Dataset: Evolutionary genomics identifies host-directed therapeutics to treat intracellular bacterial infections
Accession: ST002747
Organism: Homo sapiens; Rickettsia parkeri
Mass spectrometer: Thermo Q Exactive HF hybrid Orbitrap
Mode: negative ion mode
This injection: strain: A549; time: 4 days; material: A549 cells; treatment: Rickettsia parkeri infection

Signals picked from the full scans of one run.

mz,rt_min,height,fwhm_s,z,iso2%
650.511,6.21,3.2e5,13,-,-
1526.202,6.21,3.0e5,4,-,-
1484.163,6.21,2.3e5,4,1,-
838.598,6.22,1.3e6,4,-,-
1444.113,6.22,9.7e5,4,1,50
1494.127,6.22,5.5e5,4,1,-
1500.078,6.22,3.4e5,3,1,69
730.397,6.22,3.3e5,3,-,-
763.588,6.22,2.4e5,4,-,-
810.404,6.22,2.3e5,3,-,-
1261.056,6.22,2.2e5,4,1,-
796.389,6.22,2.0e5,4,-,-
301.789,6.23,7.8e5,9,-,-
1468.079,6.23,6.7e5,5,1,-
834.615,6.23,3.7e5,5,-,-
800.561,6.23,3.0e5,6,1,-
1510.181,6.23,2.9e5,4,1,-
365.342,6.23,2.7e5,12,-,-
812.603,6.23,2.1e5,4,-,-
1450.065,6.23,7.8e5,4,1,56
1488.138,6.23,7.1e5,5,1,54
301.796,6.23,6.2e5,3,-,-
1524.194,6.23,5.6e5,4,1,-
1279.825,6.23,3.6e5,5,-,-
725.608,6.23,2.9e5,4,-,-
566.516,6.24,6.5e5,4,1,-
756.549,6.24,4.7e5,5,-,-
1476.081,6.24,4.6e5,4,1,67
1520.141,6.24,4.5e5,6,1,-
1574.209,6.24,2.7e5,8,-,-
806.533,6.24,2.3e5,5,-,-
1590.201,6.24,2.1e5,8,-,-
909.581,6.24,2.1e5,4,-,-
1560.195,6.24,2.1e5,6,1,-
623.547,6.24,1.9e5,5,-,-
1493.929,6.24,1.9e5,4,-,-
859.626,6.25,8.3e5,10,1,-
301.786,6.25,4.2e5,4,-,-
552.500,6.25,3.8e5,5,1,-
588.464,6.26,3.9e5,4,1,-
827.596,6.26,2.9e5,4,-,-
1575.213,6.26,2.2e5,4,-,-
549.501,6.26,2.0e5,3,-,-
1550.211,6.27,1.3e6,4,1,49
591.464,6.27,1.2e6,5,1,-
1496.143,6.27,9.4e5,6,1,42
1536.200,6.27,8.6e5,4,1,56
605.480,6.28,1.7e6,5,1,-
730.576,6.28,9.1e5,5,1,-
1136.265,6.28,4.0e5,5,2,-
886.618,6.28,2.3e5,5,-,-
782.565,6.28,2.0e5,4,-,-
896.641,6.28,1.1e6,8,1,-
883.627,6.28,3.8e5,6,-,-
1563.211,6.28,3.0e5,6,1,-
872.598,6.28,2.2e5,4,-,-
807.587,6.28,2.0e5,6,-,-
1576.224,6.29,4.4e5,5,-,-
906.636,6.29,3.2e5,7,1,-
593.529,6.29,2.3e5,6,-,-
1466.911,6.30,1.4e6,6,-,-
802.562,6.30,3.6e5,10,-,-
1135.762,6.30,2.6e5,4,-,-
610.542,6.31,8.2e5,4,1,-
585.530,6.31,5.1e5,5,-,-
704.524,6.31,3.1e5,5,1,-
599.546,6.31,8.0e5,5,-,-
596.525,6.31,6.6e5,5,1,-
781.560,6.31,4.5e5,7,-,-
1562.209,6.31,2.6e5,5,-,-
762.963,6.31,2.4e5,5,2,-
768.357,6.31,2.2e5,4,-,-
674.514,6.32,1.4e6,5,1,-
1467.914,6.32,1.2e6,5,1,16
818.577,6.32,4.6e5,5,1,-
1577.228,6.32,4.2e5,5,1,-
760.514,6.32,2.9e5,10,-,-
782.374,6.32,2.4e5,4,-,-
601.517,6.33,8.1e5,4,1,-
613.517,6.33,5.3e5,3,1,-
1289.846,6.33,3.1e5,5,1,39
574.498,6.33,3.0e5,3,1,45
803.565,6.33,2.0e5,9,-,-
813.614,6.34,1.1e6,7,-,-
1265.837,6.34,8.9e5,4,1,-
311.169,6.34,8.0e5,11,-,-
1446.129,6.34,5.3e5,6,1,50
837.614,6.34,3.6e5,3,-,-
1240.055,6.34,1.8e5,2,-,-
880.645,6.34,7.3e5,4,1,-
821.285,6.34,5.9e5,4,-,-
866.630,6.34,4.6e5,5,1,-
885.582,6.34,2.6e5,5,1,-
1032.805,6.34,2.4e5,6,-,-
779.576,6.34,2.3e5,2,-,-
1472.145,6.35,9.8e5,4,1,45
265.148,6.35,6.3e5,6,-,-
756.592,6.35,2.2e5,5,1,-
578.516,6.35,2.0e5,5,-,-
301.785,6.35,1.9e5,3,-,-
325.184,6.36,7.1e5,9,-,-
794.265,6.36,5.7e5,4,1,29
801.295,6.36,5.0e5,4,1,-
782.532,6.36,4.0e5,5,1,-
768.522,6.36,2.2e5,3,-,-
312.172,6.36,1.8e5,6,-,-
592.532,6.37,3.2e5,4,-,-
301.794,6.37,5.9e5,7,-,-
704.543,6.37,3.4e5,3,-,-
884.637,6.37,3.0e5,8,1,-
819.631,6.37,2.1e5,7,-,-
1033.807,6.37,2.1e5,6,-,-
890.639,6.37,2.0e5,5,-,-
822.287,6.37,1.9e5,5,-,-
804.578,6.37,1.9e5,3,-,-
700.885,6.37,1.8e5,4,-,-
1522.160,6.38,5.7e5,7,1,-
763.524,6.38,2.7e5,4,-,-
700.850,6.38,2.6e5,4,-,-
445.354,6.38,2.3e5,22,-,-
1432.077,6.38,2.2e5,4,1,-
701.589,6.38,2.1e5,3,-,-
699.522,6.39,1.1e6,4,-,-
922.656,6.39,2.9e5,9,-,-
1444.078,6.39,2.5e5,5,1,-
1101.718,6.39,1.9e5,4,-,-
685.506,6.40,9.7e5,4,1,-
1428.081,6.40,5.7e5,5,1,62
682.506,6.40,4.8e5,5,-,-
1494.091,6.40,3.4e5,6,1,-
700.190,6.40,3.3e5,2,-,-
1499.159,6.40,2.7e5,8,-,-
813.543,6.40,2.5e5,9,-,-
636.493,6.40,2.1e5,7,-,-
441.395,6.40,1.8e5,4,-,-
1520.108,6.40,3.3e5,5,-,-
1470.097,6.40,3.1e5,7,1,-
1524.165,6.40,2.9e5,8,-,-
1482.094,6.40,2.5e5,4,1,-
1502.093,6.41,1.4e6,5,1,54
778.565,6.41,6.5e5,11,-,-
1083.823,6.41,2.3e5,5,-,-
676.528,6.42,7.4e5,6,1,-
778.601,6.42,5.2e5,5,1,-
635.490,6.42,4.3e5,5,-,-
750.905,6.42,2.7e5,3,1,-
1548.170,6.42,2.1e5,4,-,-
1528.110,6.42,2.0e5,3,-,-
1478.095,6.42,8.9e5,4,1,52
712.526,6.42,4.8e5,6,1,-
1562.152,6.42,3.1e5,4,1,71
338.197,6.42,3.0e5,34,-,-
1521.112,6.42,2.9e5,5,-,-
935.598,6.42,2.8e5,6,-,-
596.547,6.42,2.2e5,5,-,-
1052.693,6.42,1.9e5,4,-,-
856.647,6.43,1.0e6,6,-,-
674.351,6.43,8.0e5,5,1,-
832.549,6.43,3.7e5,6,1,-
1082.819,6.43,2.5e5,4,-,-
310.202,6.43,2.4e5,41,-,-
780.556,6.44,1.1e6,5,-,-
882.624,6.44,6.5e5,6,-,-
803.632,6.44,5.3e5,4,-,-
1512.135,6.44,5.2e5,4,1,-
708.522,6.44,3.7e5,5,-,-
853.610,6.44,2.8e5,5,-,-
830.593,6.44,2.5e5,4,-,-
808.551,6.44,2.0e5,4,-,-
843.666,6.45,1.4e6,5,1,17
829.649,6.45,8.3e5,4,-,-
817.648,6.45,7.9e5,3,1,-
757.559,6.45,7.7e5,9,-,-
711.522,6.45,7.3e5,5,-,-
1539.153,6.45,2.7e5,7,-,-
796.388,6.45,2.8e5,4,-,-
857.651,6.46,5.3e5,7,1,-
802.569,6.46,4.0e5,4,-,-
758.562,6.47,2.6e5,7,-,-
810.404,6.47,2.3e5,5,-,-
908.641,6.47,1.9e5,11,1,-
756.556,6.48,1.5e6,10,-,-
803.594,6.48,1.1e6,4,-,-
748.387,6.48,9.7e5,4,1,-
734.371,6.48,8.7e5,4,1,-
1488.136,6.48,4.6e5,5,1,94
812.383,6.48,2.7e5,4,1,-
746.570,6.48,2.3e5,4,-,-
731.372,6.48,2.2e5,4,-,-
1099.271,6.48,2.2e5,4,1,109
1514.150,6.48,6.5e5,9,1,-
223.028,6.48,4.7e5,4,-,-
826.399,6.48,3.7e5,4,-,-
239.059,6.48,3.5e5,4,-,-
878.628,6.48,2.6e5,4,-,-
606.377,6.48,1.9e5,4,-,-
1538.151,6.49,3.1e5,10,-,-
1594.203,6.50,2.0e5,4,1,-
1516.162,6.51,4.2e5,6,1,-
1540.166,6.52,4.1e5,6,1,-
914.612,6.52,4.1e5,9,-,-
599.490,6.52,3.9e5,4,1,-
779.577,6.52,2.5e5,3,-,-
928.627,6.53,3.8e5,8,1,-
852.661,6.53,2.7e5,5,-,-
772.586,6.54,7.1e5,7,1,-
501.432,6.54,2.2e5,3,-,-
847.721,6.54,1.8e5,2,-,-
796.578,6.56,5.0e5,14,1,-
866.466,6.56,2.8e5,7,-,-
852.450,6.56,2.5e5,7,-,-
774.564,6.57,2.2e5,3,-,-
915.615,6.57,1.9e5,10,-,-
301.786,6.58,3.6e5,6,-,-
675.521,6.59,1.1e6,5,-,-
880.645,6.59,4.4e5,12,1,-
866.630,6.59,3.5e5,7,-,-
658.506,6.59,3.5e5,6,1,-
316.104,6.59,2.6e5,19,-,-
657.510,6.59,2.3e5,2,-,-
820.640,6.59,2.0e5,5,-,-
611.490,6.59,1.1e6,11,1,10
661.505,6.59,6.7e5,5,1,-
608.490,6.59,4.6e5,7,1,-
850.436,6.59,2.1e5,5,-,-
522.526,6.60,2.3e5,4,-,-
1538.116,6.61,7.1e5,4,1,48
1582.179,6.61,5.8e5,5,1,53
836.544,6.61,2.1e5,4,-,-
819.633,6.61,5.9e5,6,-,-
850.559,6.61,5.1e5,3,1,-
1163.751,6.61,4.1e5,6,1,-
720.336,6.61,2.6e5,5,-,-
1496.105,6.61,2.3e5,8,-,-
860.630,6.62,1.1e6,9,-,-
1567.185,6.62,3.0e5,6,-,-
1506.149,6.62,2.1e5,2,-,-
636.518,6.62,2.0e5,11,-,-
585.522,6.63,1.2e6,3,1,-
764.561,6.64,1.2e6,6,1,-
818.629,6.64,1.0e6,5,-,-
558.503,6.64,3.4e5,3,1,-
311.169,6.64,8.2e5,5,-,-
684.522,6.64,6.0e5,6,1,-
339.200,6.64,3.9e5,6,-,-
1532.163,6.64,3.6e5,4,1,49
1566.183,6.64,3.5e5,4,-,-
721.332,6.64,3.3e5,6,-,-
1277.847,6.64,2.9e5,5,1,-
1590.180,6.64,2.4e5,5,1,89
839.630,6.64,2.2e5,6,-,-
601.461,6.64,1.8e5,8,1,-
687.521,6.65,1.6e6,5,1,14
600.514,6.65,1.5e6,3,1,30
830.630,6.65,1.4e6,4,1,-
724.331,6.65,1.0e6,6,1,-
882.663,6.65,8.7e5,7,1,-
855.624,6.65,8.6e5,12,-,-
884.638,6.65,8.4e5,11,1,-
265.148,6.65,8.0e5,5,1,-
325.184,6.65,6.3e5,7,1,-
654.496,6.65,6.0e5,3,-,-
896.642,6.65,5.3e5,6,1,-
714.302,6.65,4.5e5,4,1,42
704.512,6.65,2.9e5,3,1,-
297.153,6.65,2.5e5,5,-,-
790.551,6.65,2.5e5,7,-,-
954.644,6.65,2.3e5,4,1,-
598.517,6.65,2.3e5,4,-,-
940.628,6.65,2.2e5,5,1,-
798.601,6.65,1.9e5,4,-,-
564.536,6.66,5.8e5,6,-,-
628.481,6.66,2.8e5,5,1,-
1568.196,6.66,2.3e5,8,-,-
870.680,6.67,1.5e6,6,1,-
678.530,6.67,3.9e5,4,-,-
854.630,6.67,1.7e6,6,-,-
898.656,6.67,1.6e6,11,1,17
607.543,6.67,9.4e5,5,1,-
1558.178,6.67,5.9e5,4,1,62
1310.098,6.67,4.3e5,4,1,51
1542.182,6.67,4.2e5,5,-,-
1464.102,6.67,2.4e5,3,1,54
1522.121,6.68,4.2e5,4,1,-
1555.215,6.68,3.8e5,5,-,-
895.694,6.68,2.1e5,7,-,-
829.374,6.68,2.0e5,4,-,-
1472.106,6.68,1.9e5,8,-,-
653.530,6.70,5.9e5,10,-,-
612.549,6.70,2.2e5,4,-,-
867.633,6.70,1.9e5,10,-,-
1556.220,6.70,4.6e5,5,1,-
634.506,6.71,1.1e6,10,1,-
840.614,6.71,1.0e6,6,1,-
488.378,6.71,8.8e5,4,1,-
666.364,6.71,6.6e5,4,1,-
594.547,6.71,3.0e5,5,-,-
734.372,6.71,2.9e5,4,1,-
1540.164,6.71,2.5e5,6,-,-
1498.121,6.72,1.4e6,6,1,51
826.399,6.72,1.0e6,4,1,-
812.384,6.72,9.4e5,4,1,-
301.793,6.72,5.6e5,4,-,-
608.566,6.72,4.4e5,5,1,-
1512.097,6.72,3.1e5,6,1,59
813.547,6.72,2.3e5,8,-,-
697.439,6.72,2.0e5,7,-,-
809.385,6.72,2.8e5,4,-,-
416.022,6.72,2.6e5,6,-,-
672.417,6.72,2.0e5,9,-,-
838.434,6.72,1.8e5,3,-,-
826.560,6.73,1.0e6,8,-,-
807.551,6.73,4.7e5,7,1,-
744.173,6.73,3.5e5,6,1,-
829.645,6.73,3.2e5,5,-,-
929.607,6.73,2.4e5,6,1,-
828.566,6.73,1.9e5,8,-,-
581.527,6.74,2.7e5,7,-,-
745.458,6.74,2.6e5,5,-,-
840.660,6.74,2.3e5,8,1,-
1585.197,6.74,2.0e5,6,-,-
782.571,6.75,1.2e6,6,-,-
812.544,6.75,4.9e5,8,-,-
1516.133,6.75,4.8e5,5,1,-
1076.831,6.75,2.5e5,8,-,-
819.639,6.75,2.2e5,5,-,-
676.589,6.75,2.0e5,6,-,-
745.925,6.75,1.9e5,6,-,-
827.563,6.75,5.2e5,8,-,-
650.573,6.75,3.2e5,5,1,-
684.432,6.75,2.0e5,9,-,-
810.405,6.76,8.8e5,4,1,-
1524.135,6.76,3.7e5,7,1,62
636.558,6.76,2.4e5,6,-,-
1540.132,6.76,2.0e5,2,1,-
783.576,6.77,6.0e5,6,-,-
654.497,6.77,5.1e5,7,1,-
1543.212,6.77,3.1e5,4,1,-
843.665,6.78,1.5e6,6,1,17
796.388,6.78,8.6e5,4,1,-
681.515,6.78,2.3e5,6,-,-
804.616,6.78,1.2e6,5,1,-
790.598,6.78,8.9e5,4,1,-
748.366,6.78,6.2e5,5,1,-
889.702,6.78,4.0e5,6,1,-
793.390,6.78,3.2e5,4,1,-
869.644,6.79,5.1e5,5,-,-
773.581,6.79,3.1e5,10,-,-
679.554,6.79,2.9e5,10,-,-
653.546,6.79,2.6e5,2,-,-
866.675,6.80,3.9e5,5,1,-
875.688,6.80,3.1e5,4,1,-
852.576,6.80,2.6e5,6,1,-
1516.164,6.80,2.4e5,3,-,-
906.661,6.80,2.3e5,5,1,-
740.561,6.81,1.3e6,7,-,-
409.405,6.81,5.5e5,5,-,-
680.512,6.81,3.2e5,5,-,-
839.630,6.81,2.7e5,5,-,-
1103.733,6.82,2.7e5,5,1,-
741.565,6.83,5.6e5,7,-,-
633.620,6.83,2.8e5,5,1,-
912.631,6.83,2.8e5,5,1,-
843.629,6.83,1.0e6,4,-,-
732.556,6.83,4.0e5,5,-,-
898.612,6.83,3.0e5,5,1,-
868.646,6.84,4.9e5,7,-,-
861.643,6.84,3.7e5,8,-,-
925.675,6.84,2.8e5,13,-,-
813.614,6.85,9.0e5,5,1,-
910.656,6.85,3.0e5,13,1,-
1518.182,6.85,2.3e5,5,1,41
869.681,6.85,1.9e5,6,-,-
1578.238,6.86,2.8e5,4,1,58
1524.170,6.86,5.0e5,4,1,-
795.623,6.86,2.3e5,5,-,-
888.634,6.86,2.2e5,7,-,-
883.696,6.86,2.2e5,5,1,-
1129.748,6.86,1.9e5,6,1,-
683.527,6.87,1.2e6,4,1,15
666.512,6.87,3.1e5,5,1,-
874.616,6.87,2.3e5,5,-,-
669.511,6.88,8.7e5,5,1,14
734.372,6.89,2.8e5,4,1,-
789.614,6.89,1.0e6,5,1,10
1500.174,6.89,8.0e5,4,1,62
802.577,6.89,6.6e5,5,1,-
781.595,6.89,6.4e5,7,-,-
1494.941,6.89,4.3e5,5,1,36
563.552,6.89,3.9e5,4,1,-
840.415,6.89,3.3e5,3,-,-
758.427,6.89,3.3e5,5,1,-
854.431,6.89,2.9e5,4,1,-
820.549,6.89,2.5e5,7,-,-
1532.141,6.89,2.4e5,4,1,-
1084.836,6.89,2.3e5,6,1,33
1317.119,6.89,2.1e5,4,1,-
1554.229,6.89,1.9e5,5,1,83
838.434,6.89,1.8e5,3,-,-
606.559,6.90,1.7e6,5,1,-
